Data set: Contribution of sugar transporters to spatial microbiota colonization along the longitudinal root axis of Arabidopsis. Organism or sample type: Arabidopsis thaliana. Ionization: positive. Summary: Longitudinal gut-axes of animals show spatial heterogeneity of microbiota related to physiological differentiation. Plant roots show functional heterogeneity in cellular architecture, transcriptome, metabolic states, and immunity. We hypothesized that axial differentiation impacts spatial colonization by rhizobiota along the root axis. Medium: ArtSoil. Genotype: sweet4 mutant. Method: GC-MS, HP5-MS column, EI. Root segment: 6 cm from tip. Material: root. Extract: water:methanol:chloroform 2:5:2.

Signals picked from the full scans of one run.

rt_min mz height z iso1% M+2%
5.11 163.0 5.1e4 1 17 13
5.12 146.1 4.6e4 - - -
5.12 176.1 6.2e4 1 18 -
5.14 171.1 7.2e5 1 18 8
5.14 186.1 4.5e4 1 21 9
5.15 151.0 2.6e5 1 15 7
5.15 258.0 5.7e4 1 19 9
5.15 131.0 5.5e4 - - -
5.15 204.1 5.2e4 1 21 10
5.15 66.0 4.0e4 - - -
5.26 117.0 2.4e4 - - -
5.34 184.0 2.8e5 1 11 4
5.34 103.0 4.8e4 - - -
5.34 143.0 3.5e4 - - -
5.34 140.0 2.5e4 1 8 -
5.34 214.0 1.3e5 1 13 -
5.34 229.1 4.8e4 1 14 -
5.36 73.1 5.0e5 1 10 19
5.36 108.0 5.3e4 1 10 -
5.36 89.0 5.1e4 - - -
5.36 88.1 3.7e4 - - -
5.36 80.0 3.1e4 - - -
5.36 200.1 3.7e5 1 13 4
5.36 199.0 3.7e4 - - -
5.38 103.0 3.7e4 - - -
5.38 66.1 2.6e4 - - -
5.38 191.1 4.9e4 1 20 11
5.40 281.0 9.0e4 1 28 18
5.40 221.1 1.2e5 1 22 13
5.40 263.1 3.1e4 1 26 -
5.50 71.1 2.6e4 - - -
5.58 113.1 4.1e4 1 11 -
5.63 281.0 2.8e4 1 27 19
5.74 71.1 3.1e4 - - -
5.86 102.0 4.4e4 - - -
5.86 175.1 2.9e4 1 15 6
5.86 131.1 6.2e4 1 15 -
5.93 152.0 2.6e5 1 14 5
5.93 166.1 3.7e4 - - -
5.93 167.1 3.2e4 1 17 6
5.96 207.0 2.3e5 1 21 13
5.96 295.1 7.0e4 1 27 17
6.13 71.1 4.4e4 - - -
6.13 85.1 3.3e4 - - -
6.16 207.0 5.1e5 1 21 12
6.16 295.1 1.4e5 1 31 17
6.16 191.0 2.6e4 1 20 -
6.18 199.0 6.4e4 1 13 5
6.22 147.1 5.3e5 1 16 8
6.22 117.1 3.8e5 1 12 4
6.22 73.1 3.6e5 1 9 -
6.22 191.1 1.0e5 1 22 8
6.22 190.1 9.4e4 - - -
6.22 66.0 3.9e4 - - -
6.22 219.1 3.7e4 1 21 10
6.22 133.0 3.2e4 - - -
6.31 173.1 3.2e4 1 15 6
6.38 207.0 2.4e4 1 23 25
6.50 72.1 3.4e4 - - -
6.62 201.1 5.5e4 1 18 5
6.65 105.0 2.8e4 1 16 -
6.69 116.1 1.7e5 1 13 6
6.87 102.1 4.3e4 - - -
6.88 169.1 4.1e4 1 12 -
6.88 154.1 3.8e4 - - -
6.88 97.1 3.7e4 1 11 6
6.88 83.1 3.7e4 1 10 -
6.91 281.0 5.5e4 1 27 16
6.94 169.1 4.0e4 1 11 -
6.94 83.1 3.9e4 - - -
6.94 154.1 3.8e4 1 11 -
6.94 97.1 3.6e4 1 14 -
6.99 84.1 7.5e4 1 8 -
6.99 265.1 5.3e4 1 18 6
6.99 226.1 3.9e4 1 15 5
6.99 183.1 3.6e4 - - -
7.08 152.0 8.7e4 1 13 5
7.08 167.1 3.1e4 1 15 5
7.13 100.0 1.3e5 1 11 16
7.13 72.1 1.2e5 - - -
7.13 134.0 1.1e5 - - -
7.13 89.0 9.9e4 1 10 7
7.13 135.0 4.4e4 1 12 3
7.13 70.0 2.8e4 - - -
7.13 119.0 2.8e4 1 17 9
7.13 147.1 1.6e6 1 17 8
7.13 73.1 9.9e5 1 10 11
7.13 133.0 5.1e5 - - -
7.13 220.1 3.6e5 1 19 9
7.13 235.1 3.5e5 1 20 9
7.13 146.1 2.1e5 - - -
7.13 86.0 1.3e5 1 13 15
7.13 160.0 1.3e5 1 17 26
7.13 131.0 9.9e4 - - -
7.13 103.0 8.0e4 1 14 15
7.13 205.1 6.5e4 1 20 12
7.13 190.1 6.3e4 1 19 8
7.13 174.0 4.3e4 - - -
7.13 117.0 3.5e4 - - -
7.13 132.0 3.3e4 - - -
